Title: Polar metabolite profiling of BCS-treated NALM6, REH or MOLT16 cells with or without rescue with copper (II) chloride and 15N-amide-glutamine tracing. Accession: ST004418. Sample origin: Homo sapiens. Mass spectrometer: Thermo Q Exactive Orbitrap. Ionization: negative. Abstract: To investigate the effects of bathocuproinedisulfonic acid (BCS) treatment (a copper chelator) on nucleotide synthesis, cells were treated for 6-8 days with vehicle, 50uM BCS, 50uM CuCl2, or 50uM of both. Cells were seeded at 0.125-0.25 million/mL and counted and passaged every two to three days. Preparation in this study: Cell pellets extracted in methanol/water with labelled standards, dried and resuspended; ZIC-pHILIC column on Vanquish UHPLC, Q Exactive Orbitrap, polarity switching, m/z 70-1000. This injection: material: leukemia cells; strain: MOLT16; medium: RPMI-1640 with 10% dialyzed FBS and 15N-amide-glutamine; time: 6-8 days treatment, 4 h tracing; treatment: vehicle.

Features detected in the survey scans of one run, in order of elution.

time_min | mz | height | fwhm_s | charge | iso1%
11.51 | 117.021 | 8.8e5 | 7 | - | -
11.51 | 99.009 | 7.0e5 | 7 | - | -
11.51 | 303.084 | 6.8e5 | 12 | 1 | 16
11.51 | 359.074 | 5.7e5 | 20 | 1 | 16
11.51 | 421.056 | 2.1e5 | 18 | - | -
11.51 | 154.977 | 1.8e5 | 10 | - | -
11.53 | 245.031 | 1.6e5 | 14 | - | -
11.54 | 214.018 | 5.8e5 | 36 | - | -
11.54 | 135.073 | 4.6e5 | 10 | - | -
11.54 | 158.011 | 2.1e5 | 46 | - | -
11.54 | 162.042 | 1.8e5 | 25 | - | -
11.56 | 350.054 | 1.8e5 | 13 | - | -
11.56 | 403.032 | 6.3e5 | 19 | - | -
11.56 | 184.987 | 3.6e5 | 16 | - | -
11.56 | 368.977 | 2.4e5 | 10 | - | -
11.56 | 144.032 | 2.4e5 | 46 | - | -
11.56 | 451.074 | 2.0e5 | 16 | - | -
11.56 | 403.045 | 2.0e5 | 15 | - | -
11.58 | 334.011 | 1.4e6 | 12 | - | -
11.58 | 365.018 | 2.1e5 | 11 | 1 | 15
11.59 | 149.011 | 7.0e5 | 13 | - | -
11.59 | 334.023 | 4.8e5 | 11 | 1 | 18
11.59 | 134.990 | 4.3e5 | 13 | - | -
11.59 | 235.047 | 3.4e5 | 15 | - | -
11.59 | 277.057 | 2.3e5 | 18 | - | -
11.59 | 246.991 | 2.1e5 | 9 | - | -
11.59 | 114.021 | 1.7e5 | 91 | - | -
11.61 | 263.022 | 4.3e5 | 12 | - | -
11.61 | 316.012 | 2.3e5 | 10 | - | -
11.63 | 426.070 | 1.9e5 | 27 | - | -
11.64 | 188.021 | 1.0e6 | 39 | - | -
11.64 | 135.027 | 6.4e5 | 9 | - | -
11.64 | 239.005 | 3.1e5 | 22 | - | -
11.64 | 488.051 | 3.0e5 | 19 | - | -
11.64 | 396.971 | 2.0e5 | 17 | - | -
11.64 | 275.042 | 1.6e5 | 18 | - | -
11.66 | 197.978 | 1.9e5 | 12 | - | -
11.66 | 261.967 | 1.7e5 | 16 | - | -
11.66 | 183.042 | 1.5e5 | 13 | - | -
11.66 | 135.040 | 1.4e5 | 6 | - | -
11.68 | 293.051 | 2.3e5 | 28 | - | -
11.69 | 335.044 | 4.7e5 | 18 | 1 | 11
11.69 | 112.990 | 2.9e5 | 39 | - | -
11.69 | 170.011 | 1.9e5 | 82 | - | -
11.69 | 179.021 | 1.7e5 | 13 | - | -
11.69 | 360.058 | 1.6e5 | 22 | - | -
11.69 | 333.047 | 1.6e5 | 21 | - | -
11.71 | 337.023 | 6.6e5 | 9 | 1 | 7
11.71 | 237.026 | 5.6e5 | 24 | - | -
11.71 | 336.027 | 2.2e5 | 7 | - | -
11.71 | 265.057 | 2.1e5 | 12 | - | -
11.71 | 440.999 | 2.1e5 | 10 | 1 | 23
11.71 | 450.090 | 2.0e5 | 18 | 1 | 12
11.71 | 408.048 | 2.0e5 | 36 | - | -
11.71 | 164.984 | 1.8e5 | 10 | - | -
11.71 | 197.997 | 1.7e5 | 7 | - | -
11.74 | 381.080 | 5.9e5 | 21 | 1 | 22
11.74 | 165.033 | 3.8e5 | 12 | - | -
11.74 | 365.036 | 3.1e5 | 22 | - | -
11.74 | 570.108 | 1.9e5 | 11 | - | -
11.74 | 737.998 | 1.7e5 | 15 | - | -
11.74 | 343.032 | 1.6e5 | 13 | - | -
11.76 | 362.085 | 2.3e6 | 15 | 1 | 12
11.76 | 406.044 | 1.1e6 | 16 | 1 | 16
11.76 | 312.008 | 6.8e5 | 37 | - | -
11.76 | 405.048 | 2.9e5 | 13 | - | -
11.76 | 424.055 | 1.8e6 | 18 | 1 | 11
11.76 | 267.036 | 1.2e6 | 13 | 1 | 7
11.76 | 439.035 | 8.1e5 | 10 | 1 | 12
11.76 | 417.053 | 5.6e5 | 9 | 1 | 20
11.76 | 165.048 | 4.3e5 | 15 | - | -
11.76 | 219.176 | 3.5e5 | 46 | - | -
11.76 | 348.058 | 3.4e5 | 19 | - | -
11.76 | 91.022 | 2.9e5 | 559 | - | -
11.76 | 148.035 | 2.6e5 | 15 | - | -
11.76 | 185.113 | 2.4e5 | 477 | - | -
11.76 | 485.060 | 1.8e5 | 9 | - | -
11.76 | 671.056 | 1.6e5 | 8 | - | -
11.76 | 269.015 | 1.5e5 | 33 | - | -
11.76 | 397.044 | 1.4e5 | 10 | - | -
11.78 | 257.982 | 1.1e6 | 3 | - | -
11.78 | 393.050 | 8.7e5 | 3 | - | -
11.78 | 409.044 | 6.1e5 | 37 | 1 | 15
11.78 | 381.049 | 5.2e5 | 7 | 1 | 12
11.78 | 392.053 | 2.5e5 | 3 | - | -
11.78 | 259.985 | 2.4e5 | 3 | - | -
11.78 | 353.054 | 2.2e5 | 9 | - | -
11.78 | 419.069 | 1.9e5 | 9 | - | -
11.78 | 383.065 | 1.8e5 | 9 | 1 | 35
11.78 | 233.156 | 1.7e5 | 39 | - | -
11.78 | 605.004 | 1.6e5 | 3 | - | -
11.79 | 100.989 | 1.8e6 | 9 | - | -
11.79 | 87.009 | 1.6e6 | 15 | - | -
11.79 | 441.051 | 1.4e6 | 13 | 1 | 14
11.79 | 367.051 | 2.7e5 | 14 | - | -
11.79 | 126.021 | 2.5e5 | 97 | - | -
11.79 | 168.982 | 2.0e5 | 13 | - | -
11.79 | 135.058 | 1.9e5 | 74 | - | -
11.79 | 193.036 | 1.7e5 | 15 | - | -
11.81 | 409.100 | 7.6e5 | 22 | - | -
11.81 | 423.058 | 6.0e5 | 15 | - | -
11.81 | 572.123 | 3.9e5 | 9 | 1 | 22
11.81 | 555.097 | 1.4e5 | 12 | 1 | 23
11.81 | 338.967 | 2.5e5 | 16 | - | -
11.81 | 673.071 | 2.5e5 | 9 | 1 | 36
11.81 | 453.090 | 2.5e5 | 27 | 1 | 23
11.81 | 285.026 | 2.3e5 | 16 | - | -
11.81 | 140.982 | 2.3e5 | 12 | - | -
11.81 | 397.061 | 2.0e5 | 15 | - | -
11.81 | 180.540 | 1.6e5 | 12 | - | -
11.83 | 439.022 | 2.2e5 | 8 | 1 | 44
11.84 | 578.961 | 6.3e5 | 22 | 1 | 24
11.84 | 89.010 | 4.5e5 | 9 | - | -
11.84 | 443.014 | 4.3e5 | 11 | 1 | 25
11.84 | 279.036 | 2.7e5 | 13 | - | -
11.84 | 396.971 | 2.1e5 | 12 | - | -
11.84 | 290.100 | 2.1e5 | 13 | - | -
11.84 | 209.023 | 2.1e5 | 7 | - | -
11.84 | 229.084 | 1.8e5 | 16 | - | -
11.84 | 288.977 | 1.7e5 | 21 | - | -
11.84 | 611.146 | 1.6e5 | 18 | 1 | 42
11.84 | 457.025 | 1.6e5 | 12 | - | -
11.86 | 651.077 | 1.9e5 | 9 | 1 | 40
11.86 | 304.000 | 7.3e5 | 9 | - | -
11.86 | 418.960 | 5.5e5 | 12 | - | -
11.86 | 232.016 | 2.1e5 | 11 | - | -
11.86 | 222.944 | 2.0e5 | 13 | - | -
11.86 | 322.984 | 1.8e5 | 12 | - | -
11.86 | 301.068 | 1.6e5 | 18 | - | -
11.86 | 117.992 | 1.4e5 | 10 | - | -
11.89 | 201.053 | 1.2e6 | 16 | 1 | 12
11.89 | 336.058 | 8.9e5 | 16 | - | -
11.89 | 263.022 | 8.8e5 | 11 | 1 | 10
11.89 | 233.012 | 7.9e5 | 12 | - | -
11.89 | 242.032 | 7.5e5 | 12 | 1 | 15
11.89 | 340.982 | 7.1e5 | 12 | - | -
11.89 | 345.058 | 7.1e5 | 24 | 1 | 17
11.89 | 617.154 | 6.5e5 | 14 | 1 | 23
11.89 | 321.008 | 5.9e5 | 19 | 1 | 25
11.89 | 245.012 | 5.2e5 | 11 | 1 | 10
11.89 | 305.063 | 5.1e5 | 13 | - | -
11.89 | 161.028 | 5.0e5 | 13 | - | -
11.89 | 308.073 | 2.4e5 | 7 | - | -
11.89 | 320.995 | 2.3e5 | 6 | - | -
11.89 | 129.970 | 1.9e5 | 12 | - | -
11.89 | 234.031 | 1.7e5 | 15 | - | -
11.89 | 114.986 | 1.7e5 | 12 | - | -
11.89 | 244.015 | 1.6e5 | 9 | - | -
11.89 | 416.945 | 1.4e5 | 14 | - | -
11.90 | 322.972 | 9.2e5 | 12 | 1 | 7
11.90 | 262.026 | 2.5e5 | 10 | - | -
11.90 | 531.034 | 1.5e5 | 12 | 1 | 19
11.91 | 235.028 | 7.4e5 | 13 | - | -
11.91 | 132.997 | 7.2e5 | 13 | - | -
11.91 | 200.954 | 4.5e5 | 12 | - | -
11.91 | 221.940 | 4.3e5 | 13 | - | -
11.91 | 154.949 | 4.1e5 | 13 | - | -
11.91 | 365.056 | 3.0e5 | 18 | - | -
11.91 | 191.038 | 2.1e5 | 15 | - | -
11.91 | 132.000 | 1.7e5 | 13 | - | -
11.91 | 173.027 | 1.6e5 | 18 | - | -
11.91 | 130.967 | 1.4e5 | 15 | - | -
11.91 | 160.031 | 1.4e5 | 9 | - | -
11.93 | 226.933 | 3.8e5 | 10 | - | -
11.93 | 128.970 | 1.3e6 | 13 | - | -
11.93 | 296.027 | 1.1e6 | 21 | - | -
11.93 | 278.016 | 8.4e5 | 20 | - | -
11.93 | 99.009 | 6.4e5 | 314 | - | -
11.93 | 202.943 | 5.6e5 | 15 | - | -
11.93 | 410.991 | 3.5e5 | 11 | 1 | 27
11.93 | 277.018 | 3.1e5 | 16 | - | -
11.93 | 322.023 | 2.3e5 | 15 | - | -
11.93 | 149.956 | 2.0e5 | 13 | - | -
11.93 | 144.947 | 1.8e5 | 15 | - | -
11.93 | 588.077 | 1.5e5 | 11 | 1 | 16
11.93 | 324.058 | 1.4e5 | 19 | - | -
11.96 | 364.053 | 2.2e6 | 16 | - | -
11.96 | 110.972 | 7.0e5 | 18 | - | -
11.96 | 204.981 | 6.1e5 | 13 | - | -
11.96 | 299.917 | 5.8e5 | 10 | 1 | 29
11.96 | 292.068 | 4.6e5 | 32 | 1 | 16
11.96 | 304.012 | 4.5e5 | 15 | 1 | 11
11.96 | 300.914 | 4.2e5 | 9 | - | -
11.96 | 376.895 | 4.0e5 | 9 | 1 | 13
11.96 | 219.063 | 3.6e5 | 15 | - | -
11.96 | 320.991 | 3.0e5 | 7 | - | -
11.96 | 203.984 | 1.7e5 | 12 | - | -
11.96 | 281.016 | 1.6e5 | 15 | - | -
11.98 | 273.007 | 4.5e5 | 3 | - | -
11.98 | 263.053 | 4.4e5 | 13 | - | -
11.98 | 265.021 | 2.6e5 | 33 | - | -
11.98 | 290.949 | 8.4e5 | 12 | - | -
11.98 | 319.985 | 2.5e5 | 18 | - | -
11.98 | 215.057 | 2.3e5 | 16 | - | -
11.98 | 289.002 | 2.0e5 | 16 | - | -
11.98 | 259.008 | 1.9e5 | 13 | - | -
11.98 | 203.021 | 1.7e5 | 20 | - | -
11.98 | 432.986 | 1.5e5 | 12 | - | -
12.01 | 209.977 | 2.8e5 | 16 | - | -
12.01 | 270.940 | 2.3e5 | 19 | - | -
